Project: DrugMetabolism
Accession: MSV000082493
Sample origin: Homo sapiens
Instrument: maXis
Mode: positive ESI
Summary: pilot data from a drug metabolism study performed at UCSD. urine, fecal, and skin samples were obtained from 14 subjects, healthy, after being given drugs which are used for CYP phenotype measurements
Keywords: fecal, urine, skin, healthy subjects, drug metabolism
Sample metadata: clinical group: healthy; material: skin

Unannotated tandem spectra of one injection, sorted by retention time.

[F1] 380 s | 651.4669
dominant, > 60 %: 159.1349	337.1065
major, 25–60 %: 101.0910	175.1316	207.1446	217.1780
minor, 5–25 %: 117.0860	178.1240	236.1694	338.1093

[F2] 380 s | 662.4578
dominant, > 60 %: 662.4575
major, 25–60 %: 101.0922	117.0869	159.1353	175.1317	233.1736
minor, 5–25 %: 108.0830	115.0715	217.1797	607.3958

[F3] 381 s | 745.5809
dominant, > 60 %: 745.5806
major, 25–60 %: 742.1510	742.4833
minor, 5–25 %: 117.0859	159.1368	207.1465	217.1758	742.8184	743.1512
trace, ≤ 5 %: 233.1709

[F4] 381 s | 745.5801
dominant, > 60 %: 745.5800
major, 25–60 %: 742.1504	742.4828
minor, 5–25 %: 133.0833	159.1362	217.1783	742.8199	743.1539	743.4933
trace, ≤ 5 %: 742.5914

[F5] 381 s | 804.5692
dominant, > 60 %: 117.0871	175.1311	186.1255	215.1439	244.1635	273.1886
major, 25–60 %: 233.1785	503.3253	563.3687	679.4567

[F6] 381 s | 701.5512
dominant, > 60 %: 701.5531
minor, 5–25 %: 81.0269	117.0877	159.1361	697.9399	698.1949	698.4474
trace, ≤ 5 %: 101.0919	217.1787	698.7010

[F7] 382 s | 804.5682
dominant, > 60 %: 117.0874	186.1215	215.1442	233.1724	244.1670	273.1865	302.2088
major, 25–60 %: 101.0926	115.0723	801.0338

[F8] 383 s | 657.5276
dominant, > 60 %: 657.5272
minor, 5–25 %: 89.0541	101.0923	117.0864	159.1356	217.1798	654.1610	654.4216	654.6669	654.9340

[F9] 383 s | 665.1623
dominant, > 60 %: 117.0877	551.3284	607.3903	663.4542
major, 25–60 %: 108.0829	175.1321	495.2669	608.3983	662.4556
minor, 5–25 %: 496.2708

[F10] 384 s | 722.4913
dominant, > 60 %: 663.4545
major, 25–60 %: 551.3265	607.3923	664.4568
minor, 5–25 %: 495.2663	552.3298	608.3955	647.4691	665.4637	685.4361

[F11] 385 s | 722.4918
dominant, > 60 %: 663.4521
major, 25–60 %: 551.3275	607.3916	664.4581
minor, 5–25 %: 439.2052	495.2664	552.3286	608.3918	665.4586	685.4359

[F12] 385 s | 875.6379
dominant, > 60 %: 875.6392
major, 25–60 %: 217.1040
minor, 5–25 %: 117.0878	217.1798
trace, ≤ 5 %: 81.0259	159.1355	207.1429	233.1698	265.1982	872.1062

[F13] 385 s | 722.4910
dominant, > 60 %: 663.4547
major, 25–60 %: 551.3271	607.3927	664.4573
minor, 5–25 %: 439.2053	495.2657	552.3320	608.3971	665.4592	685.4330

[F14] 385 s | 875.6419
dominant, > 60 %: 875.6425
major, 25–60 %: 217.1038
minor, 5–25 %: 159.1340
trace, ≤ 5 %: 117.0874	207.1477	218.1077	779.5432	820.8745	872.1046	873.5395

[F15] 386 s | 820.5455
dominant, > 60 %: 159.1358	816.5673	817.0647	817.6002
major, 25–60 %: 117.0880	175.1313	217.1805	816.0619	818.6066
minor, 5–25 %: 207.1456

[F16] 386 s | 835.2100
dominant, > 60 %: 831.6132	832.6196	835.2088
major, 25–60 %: 117.0887	159.1358	173.0766	233.1733	831.0660	833.5266	833.6261

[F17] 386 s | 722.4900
dominant, > 60 %: 663.4534
major, 25–60 %: 607.3908	664.4567
minor, 5–25 %: 439.2026	495.2665	551.3296	552.3333	608.3948	665.4601	685.4360

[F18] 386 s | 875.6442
dominant, > 60 %: 217.1045	875.6420
minor, 5–25 %: 117.0884
trace, ≤ 5 %: 159.1316	175.1289	218.1136	309.2763	779.5626	820.2151	857.7048

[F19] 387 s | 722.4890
dominant, > 60 %: 663.4534
major, 25–60 %: 607.3904	664.4575
minor, 5–25 %: 439.2049	495.2662	551.3282	552.3340	608.3936	665.4555	685.4340

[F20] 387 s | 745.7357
dominant, > 60 %: 117.0872	159.1357	175.1301	217.1789
major, 25–60 %: 101.0926	103.0710	133.0814	177.1068	207.1463	236.1640

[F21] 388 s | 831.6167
dominant, > 60 %: 831.6184
minor, 5–25 %: 117.0875	173.0782	178.1234
trace, ≤ 5 %: 101.0934	159.1355	175.1285	207.1454	236.1653	265.1915

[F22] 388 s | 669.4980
dominant, > 60 %: 117.0878	159.1356
major, 25–60 %: 101.0927	108.0817	115.0715	166.1242	175.1319	217.1780	233.1748	667.5421

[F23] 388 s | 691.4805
dominant, > 60 %: 691.4780
minor, 5–25 %: 101.0923	117.0867	133.0823	159.1344	175.1315	178.1239	217.1779	687.7930	688.9993

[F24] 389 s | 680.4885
dominant, > 60 %: 117.0888	159.1369	175.1317	207.1465
major, 25–60 %: 81.0255	101.0909	217.1791	233.1743	236.1686	365.1371

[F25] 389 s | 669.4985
dominant, > 60 %: 117.0872	159.1352
major, 25–60 %: 115.0719	137.1039	175.1290	217.1776	233.1740	667.5508
minor, 5–25 %: 99.0764	101.0923

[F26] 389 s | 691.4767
dominant, > 60 %: 691.4795
minor, 5–25 %: 101.0932	103.0696	117.0875	133.0829	159.1354	175.1290	217.1803	687.8009	689.4401

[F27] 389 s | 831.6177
dominant, > 60 %: 831.6143
minor, 5–25 %: 101.0922	117.0855	159.1352	186.1240
trace, ≤ 5 %: 133.0841	175.1331	215.1435	217.1792	829.5806

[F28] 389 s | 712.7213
dominant, > 60 %: 117.0859	133.0828	159.1357	217.1790
major, 25–60 %: 81.0262	101.0930	175.1311	178.1250	207.1441	233.1726

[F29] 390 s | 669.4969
dominant, > 60 %: 117.0879	159.1350	175.1310
major, 25–60 %: 87.0769	101.0919	217.1783	233.1750	667.5487
minor, 5–25 %: 115.0696	166.1241

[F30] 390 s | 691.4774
dominant, > 60 %: 691.4777
major, 25–60 %: 117.0867	159.1352
minor, 5–25 %: 101.0938	133.0828	175.1296	177.1110	207.1443	217.1797	233.1749

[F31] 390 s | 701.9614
dominant, > 60 %: 117.0871	159.1343	701.9523
major, 25–60 %: 81.0269	133.0840	175.1300	207.1468	217.1792	233.1779
minor, 5–25 %: 101.0937

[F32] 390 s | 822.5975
dominant, > 60 %: 108.0823	117.0889	175.1309	204.1511	233.1737	291.2178
major, 25–60 %: 101.0927	146.1098	159.1347	262.1971

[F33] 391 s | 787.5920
dominant, > 60 %: 787.5900
minor, 5–25 %: 159.1365	217.1786
trace, ≤ 5 %: 175.1276	177.1121	207.1499	233.1761	283.2637	784.2126	784.5431

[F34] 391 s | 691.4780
dominant, > 60 %: 691.4789
major, 25–60 %: 117.0873	159.1361
minor, 5–25 %: 81.0265	89.0552	133.0834	175.1321	217.1801	233.1742	687.8030

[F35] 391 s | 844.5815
dominant, > 60 %: 844.5791
minor, 5–25 %: 117.0883	842.5897
trace, ≤ 5 %: 159.1390	217.1789	389.2571	682.6283	841.6018	842.6894	843.0761

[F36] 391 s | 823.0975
dominant, > 60 %: 108.0832	117.0876	175.1314	204.1536	233.1755
major, 25–60 %: 99.0750	115.0720	137.1041	262.1982	291.2141

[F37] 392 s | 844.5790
dominant, > 60 %: 844.5770
minor, 5–25 %: 175.1324	842.6089
trace, ≤ 5 %: 117.0893	217.1760	244.1671	505.3477	842.2398	842.5573	842.6946

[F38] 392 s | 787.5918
dominant, > 60 %: 787.5917
minor, 5–25 %: 159.1349	785.5682
trace, ≤ 5 %: 117.0867	133.0828	175.1333	177.1102	233.1709	783.8688	784.5359

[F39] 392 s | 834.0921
dominant, > 60 %: 831.6133
major, 25–60 %: 115.0721	117.0882	175.1324	186.1227	215.1451	233.1726	244.1666	273.1873	302.2090

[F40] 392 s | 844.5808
dominant, > 60 %: 844.5821
minor, 5–25 %: 117.0877	159.1367	842.1047	842.6068
trace, ≤ 5 %: 101.0916	175.1306	215.1434	840.5499	841.5941

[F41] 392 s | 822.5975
dominant, > 60 %: 117.0880	175.1304	233.1766	262.1960
major, 25–60 %: 101.0934	108.0832	115.0711	157.1205	204.1538	291.2173

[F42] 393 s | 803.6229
dominant, > 60 %: 803.6221
minor, 5–25 %: 117.0870	175.1312
trace, ≤ 5 %: 87.0388	108.0830	157.1179	159.1378	177.1123	231.1623	801.2792

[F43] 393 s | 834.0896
dominant, > 60 %: 175.1317	186.1239	215.1426	233.1749	244.1654	273.1861	331.2298	505.3337	563.3832	831.6092

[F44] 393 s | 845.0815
dominant, > 60 %: 845.0818
minor, 5–25 %: 159.1369	309.2796	843.5644
trace, ≤ 5 %: 89.0553	117.0887	175.1289	842.1008	842.5684	843.0778

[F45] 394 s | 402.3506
dominant, > 60 %: 402.3517
minor, 5–25 %: 137.0583	163.0784	177.0895
trace, ≤ 5 %: 126.9603	138.0622	359.2984	362.1442	369.0252	377.0045

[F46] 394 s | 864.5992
dominant, > 60 %: 159.1361	309.2777
major, 25–60 %: 117.0867	133.0840	175.1299	207.1488	217.1777	236.1660	310.2800	860.5923

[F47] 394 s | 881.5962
dominant, > 60 %: 217.1783	881.5986
major, 25–60 %: 117.0881	159.1351	175.1315	217.0974	309.2799
minor, 5–25 %: 101.0901	133.0806	879.6281

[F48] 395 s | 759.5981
dominant, > 60 %: 759.5958
minor, 5–25 %: 233.1787
trace, ≤ 5 %: 101.0919	117.0898	133.0810	159.1385	175.1266	218.1859	756.4985	757.0121

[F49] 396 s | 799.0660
dominant, > 60 %: 309.2808
major, 25–60 %: 117.0869	159.1367	175.1331	177.1107
minor, 5–25 %: 115.0713	217.1808	310.2796	795.5287	795.8535

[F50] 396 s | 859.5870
dominant, > 60 %: 859.5838
major, 25–60 %: 159.1341	207.1449
minor, 5–25 %: 101.0918	117.0879	233.1738	309.2778	855.2357	855.5521	857.6691

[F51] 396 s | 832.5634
dominant, > 60 %: 117.0880	186.1235	215.1438	233.1755	273.1893
major, 25–60 %: 99.0759	244.1667	505.3290	679.4661	829.5561

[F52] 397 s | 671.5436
dominant, > 60 %: 671.5436
minor, 5–25 %: 108.0825	117.0878	159.1358	175.1274	669.4740	669.5244	669.9676
trace, ≤ 5 %: 217.1796	233.1712

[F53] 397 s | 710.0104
dominant, > 60 %: 159.1351
major, 25–60 %: 117.0866	133.0823	178.1238	207.1439	217.1832	236.1712	706.4905
minor, 5–25 %: 265.1907	309.2768

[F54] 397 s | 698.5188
dominant, > 60 %: 101.0913	117.0882	159.1363	233.1753
major, 25–60 %: 87.0756	175.1308	217.1787	275.2180
minor, 5–25 %: 161.1151	207.1453

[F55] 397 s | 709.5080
dominant, > 60 %: 159.1360	207.1474	217.1778
major, 25–60 %: 81.0265	101.0917	117.0890	233.1765	236.1691	265.1872	365.1387

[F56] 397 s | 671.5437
dominant, > 60 %: 671.5435
minor, 5–25 %: 117.0887	309.2760	669.4675	669.5244	669.9659
trace, ≤ 5 %: 87.0752	101.0927	103.0695	175.1330

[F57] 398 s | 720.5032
dominant, > 60 %: 720.4997
minor, 5–25 %: 101.0921	117.0879	159.1370	217.1774	309.2798	663.4535	716.5811	717.5727	718.1453

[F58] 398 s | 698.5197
dominant, > 60 %: 101.0922	159.1339	175.1326
major, 25–60 %: 103.0712	115.0719	117.0877	217.1806	233.1763
minor, 5–25 %: 178.1289	207.1457

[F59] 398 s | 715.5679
dominant, > 60 %: 715.5695
minor, 5–25 %: 101.0918	117.0879	133.0831	159.1347	175.1330	217.1797	233.1753
trace, ≤ 5 %: 215.1455	221.1351

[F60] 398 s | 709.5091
dominant, > 60 %: 159.1363	207.1459	236.1686
major, 25–60 %: 81.0268	101.0927	117.0869	175.1312	217.1792	265.1913	309.2818

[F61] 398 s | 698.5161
dominant, > 60 %: 117.0888	159.1366	175.1325	217.1803
major, 25–60 %: 101.0922	233.1755
minor, 5–25 %: 81.0291	103.0732	291.2136	309.2808

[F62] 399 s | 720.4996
dominant, > 60 %: 720.4987
major, 25–60 %: 663.4544
minor, 5–25 %: 101.0908	117.0865	159.1338	175.1334	217.1815	233.1730	236.1680	607.3948

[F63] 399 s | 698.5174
dominant, > 60 %: 117.0868	159.1354
major, 25–60 %: 101.0919	175.1318	217.1794
minor, 5–25 %: 89.0578	99.0764	133.0825	160.1375	233.1740

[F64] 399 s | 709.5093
dominant, > 60 %: 159.1359
major, 25–60 %: 101.0918	117.0877	175.1295	207.1461	217.1799	236.1686
minor, 5–25 %: 81.0249	177.1114	309.2824

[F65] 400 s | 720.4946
dominant, > 60 %: 720.4994
minor, 5–25 %: 81.0264	101.0921	117.0874	159.1364	175.1321	207.1455	217.1799	663.4514	664.4594

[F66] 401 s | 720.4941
dominant, > 60 %: 720.4987
major, 25–60 %: 159.1369
minor, 5–25 %: 101.0935	117.0877	175.1319	217.1784	233.1763	663.4523	717.5807	718.5276

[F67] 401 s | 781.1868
dominant, > 60 %: 159.1360	217.1798	781.1796
major, 25–60 %: 101.0926	117.0877	133.0833	175.1283	178.1257	207.1463	236.1700

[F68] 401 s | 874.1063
dominant, > 60 %: 874.1003
major, 25–60 %: 872.5805
minor, 5–25 %: 117.0864	159.1347	175.1381	217.1789	871.5908	872.1255
trace, ≤ 5 %: 233.1802	302.1956

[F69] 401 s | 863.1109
dominant, > 60 %: 273.1872	447.2934
major, 25–60 %: 101.0925	157.0962	185.1141	186.1201	233.1734	679.4596	859.5799	860.0920

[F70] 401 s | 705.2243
dominant, > 60 %: 117.0862	159.1371
major, 25–60 %: 89.0539	101.0929	175.1301	233.1743	236.1693
minor, 5–25 %: 81.0268	217.1797	365.1357

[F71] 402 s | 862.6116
dominant, > 60 %: 117.0869	244.1664	862.6115
major, 25–60 %: 99.0769	175.1297	215.1441	273.1879	858.5777	859.0770	859.5769

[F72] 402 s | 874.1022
dominant, > 60 %: 874.1038
major, 25–60 %: 872.5925
minor, 5–25 %: 117.0882	207.1476	217.1054	217.1798	871.1435
trace, ≤ 5 %: 159.1334	175.1325	871.9328

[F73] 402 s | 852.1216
dominant, > 60 %: 137.1054	233.1757
major, 25–60 %: 99.0761	108.0836	117.0851	157.1212	175.1322	204.1568	291.2149	848.6416

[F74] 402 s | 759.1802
dominant, > 60 %: 117.0881	159.1359	217.1784
major, 25–60 %: 101.0922	133.0851	175.1314	207.1480	233.1732	265.1884	757.5800

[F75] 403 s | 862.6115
dominant, > 60 %: 117.0880	186.1217	862.6086
major, 25–60 %: 215.1461	233.1748	244.1635	273.1876	302.2077	505.3326	859.5709

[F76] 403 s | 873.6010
dominant, > 60 %: 873.6004
minor, 5–25 %: 871.1120	871.6177
trace, ≤ 5 %: 101.0916	117.0890	159.1332	175.1328	178.1284	233.1712	870.6654

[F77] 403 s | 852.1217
dominant, > 60 %: 117.0871	137.1029	166.1268	175.1327	233.1733
major, 25–60 %: 87.0400	204.1511	262.1957	291.2180	349.2597

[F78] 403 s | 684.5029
dominant, > 60 %: 117.0886
major, 25–60 %: 101.0913	133.0827	159.1353	175.1325	217.1783	233.1742
minor, 5–25 %: 89.0536	207.1456	682.9346

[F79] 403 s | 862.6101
dominant, > 60 %: 117.0869	175.1312	186.1237	215.1480	244.1653	273.1874	302.2077	862.6155
major, 25–60 %: 101.0923	859.5772

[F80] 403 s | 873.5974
dominant, > 60 %: 873.6002
minor, 5–25 %: 117.0877	871.1185	871.6251
trace, ≤ 5 %: 101.0907	159.1356	175.1315	679.4608	737.5029	870.6553

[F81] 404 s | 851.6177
dominant, > 60 %: 117.0884	175.1311	233.1755
major, 25–60 %: 87.0406	108.0822	115.0715	159.1344	166.1248	262.1949	291.2168

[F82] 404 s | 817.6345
dominant, > 60 %: 817.6362
minor, 5–25 %: 117.0870	159.1373	815.0239
trace, ≤ 5 %: 133.0815	217.1793	813.6315	815.2592	815.5399	815.7699

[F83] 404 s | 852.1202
dominant, > 60 %: 117.0871	175.1310	233.1743
major, 25–60 %: 101.0922	137.1040	159.1355	166.1245	204.1527	262.1955	291.2169

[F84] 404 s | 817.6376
dominant, > 60 %: 817.6360
minor, 5–25 %: 133.0835	236.1661	815.5230	815.7683
trace, ≤ 5 %: 159.1361	217.1763	814.6363	815.0490	815.2639

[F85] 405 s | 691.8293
dominant, > 60 %: 117.0884	175.1301
major, 25–60 %: 81.0258	159.1359	195.1458	217.1804	233.1718	236.1657	265.1895	389.2543

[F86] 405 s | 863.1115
dominant, > 60 %: 117.0875	159.1367	175.1323	186.1229	217.1778	244.1656	273.1881	859.5726
major, 25–60 %: 233.1723	859.2243

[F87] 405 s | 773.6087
dominant, > 60 %: 773.6091
major, 25–60 %: 771.5323
minor, 5–25 %: 117.0878	159.1353	769.6188	769.6667	770.6288	770.6697	770.9917	772.0355

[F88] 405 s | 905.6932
dominant, > 60 %: 905.6863
minor, 5–25 %: 117.0880	159.1353	175.1302	217.1759	901.7477	902.9149	903.2539	903.5823	903.9173

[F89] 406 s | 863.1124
dominant, > 60 %: 101.0919	117.0881	159.1362	175.1315	186.1234	215.1454	233.1735	244.1661	273.1888	859.5585

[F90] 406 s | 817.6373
dominant, > 60 %: 817.6376
trace, ≤ 5 %: 89.0564	117.0864	159.1346	175.1306	233.1720	236.1662	813.6308	815.5209	815.7768

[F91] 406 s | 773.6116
dominant, > 60 %: 773.6123
minor, 5–25 %: 159.1378	769.6190	769.6747	770.6338	771.5357	772.0339
trace, ≤ 5 %: 309.2830	771.6268	771.6843

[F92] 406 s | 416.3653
dominant, > 60 %: 416.3667
major, 25–60 %: 151.0735
minor, 5–25 %: 152.0774	191.1055
trace, ≤ 5 %: 122.0704	123.0765	150.0636	165.0945	177.0865	201.1252

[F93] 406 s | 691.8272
dominant, > 60 %: 117.0870	159.1375
major, 25–60 %: 101.0901	133.0838	137.1042	166.1253	175.1320	207.1470	217.1776	233.1749

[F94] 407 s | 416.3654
dominant, > 60 %: 416.3657
major, 25–60 %: 151.0729
minor, 5–25 %: 150.0649	191.1065	205.1196
trace, ≤ 5 %: 152.0761	164.0840	177.0899	192.1110	414.4187

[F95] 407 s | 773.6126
dominant, > 60 %: 773.6119
minor, 5–25 %: 769.6639	770.6171	770.6666	771.5331	772.0378
trace, ≤ 5 %: 117.0870	133.0856	771.6320	771.6707

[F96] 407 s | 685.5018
dominant, > 60 %: 117.0886	175.1311	685.5032
major, 25–60 %: 108.0825	233.1752
minor, 5–25 %: 101.0926	115.0724	137.1051	159.1373	291.2138

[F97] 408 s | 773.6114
dominant, > 60 %: 773.6109
minor, 5–25 %: 771.5320	772.0349
trace, ≤ 5 %: 101.0927	117.0864	159.1366	769.6215	769.6643	770.6074	770.6849

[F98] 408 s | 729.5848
dominant, > 60 %: 729.5851
minor, 5–25 %: 101.0930	117.0881	159.1366	175.1295	217.1788	726.5947
trace, ≤ 5 %: 233.1715	725.5828	727.6057

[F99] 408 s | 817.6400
dominant, > 60 %: 817.6378
minor, 5–25 %: 117.0885	159.1354	175.1347
trace, ≤ 5 %: 217.1781	233.1736	814.8668	815.1960	815.2597	815.5198

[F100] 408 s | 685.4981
dominant, > 60 %: 117.0867	175.1328	685.4989
major, 25–60 %: 101.0914	108.0816	137.1038	233.1760
minor, 5–25 %: 115.0700	166.1295	217.1821

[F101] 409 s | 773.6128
dominant, > 60 %: 773.6117
minor, 5–25 %: 771.5377	772.0364
trace, ≤ 5 %: 101.0921	159.1371	236.1666	309.2793	769.6603	770.6694	771.6727

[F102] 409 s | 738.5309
dominant, > 60 %: 159.1363	217.1768	236.1660
major, 25–60 %: 81.0256	101.0913	175.1319	207.1461	227.1992	265.1888
minor, 5–25 %: 103.0713

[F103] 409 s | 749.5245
dominant, > 60 %: 749.5184
minor, 5–25 %: 83.0817	101.0913	117.0869	133.0829	159.1359	175.1309	217.1799	257.2473	747.5400

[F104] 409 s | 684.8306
dominant, > 60 %: 117.0878	175.1311
major, 25–60 %: 108.0830	157.1213	159.1350	233.1747
minor, 5–25 %: 101.0938	133.0820	207.1455	217.1763

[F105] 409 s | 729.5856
dominant, > 60 %: 729.5850
minor, 5–25 %: 117.0886	159.1365	175.1315	726.5875
trace, ≤ 5 %: 101.0927	217.1788	233.1706	725.6011	727.6004

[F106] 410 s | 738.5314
dominant, > 60 %: 159.1348	207.1458	217.1782
major, 25–60 %: 81.0275	101.0920	233.1749	236.1700	265.1892	294.2115
minor, 5–25 %: 178.1281

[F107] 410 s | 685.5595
dominant, > 60 %: 685.5598
major, 25–60 %: 117.0881
minor, 5–25 %: 101.0944	108.0839	115.0718	159.1363	166.1261	175.1294	233.1757	291.2181

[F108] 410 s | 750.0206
dominant, > 60 %: 750.0182
minor, 5–25 %: 117.0880	159.1360	177.1071	217.1811	236.1619	283.2590	747.5408
trace, ≤ 5 %: 87.0760	89.0537

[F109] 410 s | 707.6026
dominant, > 60 %: 175.1320
major, 25–60 %: 89.0549	115.0739	117.0854	133.0853	233.1728	239.1517	283.2635	365.1411	389.2570

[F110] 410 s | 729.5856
dominant, > 60 %: 729.5845
minor, 5–25 %: 101.0925	117.0874	159.1359	175.1297	217.1777	233.1775	726.5922
trace, ≤ 5 %: 87.0762	725.5930

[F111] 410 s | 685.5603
dominant, > 60 %: 685.5597
minor, 5–25 %: 108.0834	117.0875	137.1040	175.1313	233.1763
trace, ≤ 5 %: 99.0749	115.0714	166.1270	291.2162

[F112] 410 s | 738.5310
dominant, > 60 %: 159.1371	207.1451	217.1777	236.1694
major, 25–60 %: 101.0912	117.0916	175.1342	265.1884
minor, 5–25 %: 178.1239	233.1745

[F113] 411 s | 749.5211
dominant, > 60 %: 749.5198
minor, 5–25 %: 117.0920	133.0846	159.1345	175.1315	177.1092	207.1515	217.1805	747.0465	747.5447

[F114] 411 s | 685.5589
dominant, > 60 %: 685.5594
minor, 5–25 %: 108.0822	115.0723	117.0884	137.1041	166.1264	175.1325	204.1519	233.1727
trace, ≤ 5 %: 157.1203

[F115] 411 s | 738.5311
dominant, > 60 %: 159.1369	207.1471	217.1803
major, 25–60 %: 101.0910	117.0886	236.1696	265.1892
minor, 5–25 %: 81.0269	178.1254	233.1762

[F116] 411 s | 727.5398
dominant, > 60 %: 725.5906
major, 25–60 %: 117.0883	159.1370	175.1333	217.1785	233.1749
minor, 5–25 %: 83.0819	101.0909	103.0703	225.1767

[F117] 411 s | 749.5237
dominant, > 60 %: 749.5189
minor, 5–25 %: 89.0555	117.0883	133.0802	159.1364	175.1280	177.1094	217.1790	233.1732	747.0401

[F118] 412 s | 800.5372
dominant, > 60 %: 117.0869	159.1353
major, 25–60 %: 175.1308	217.1797	233.1775	796.6346	798.8767
minor, 5–25 %: 101.0923	108.0832	239.1567
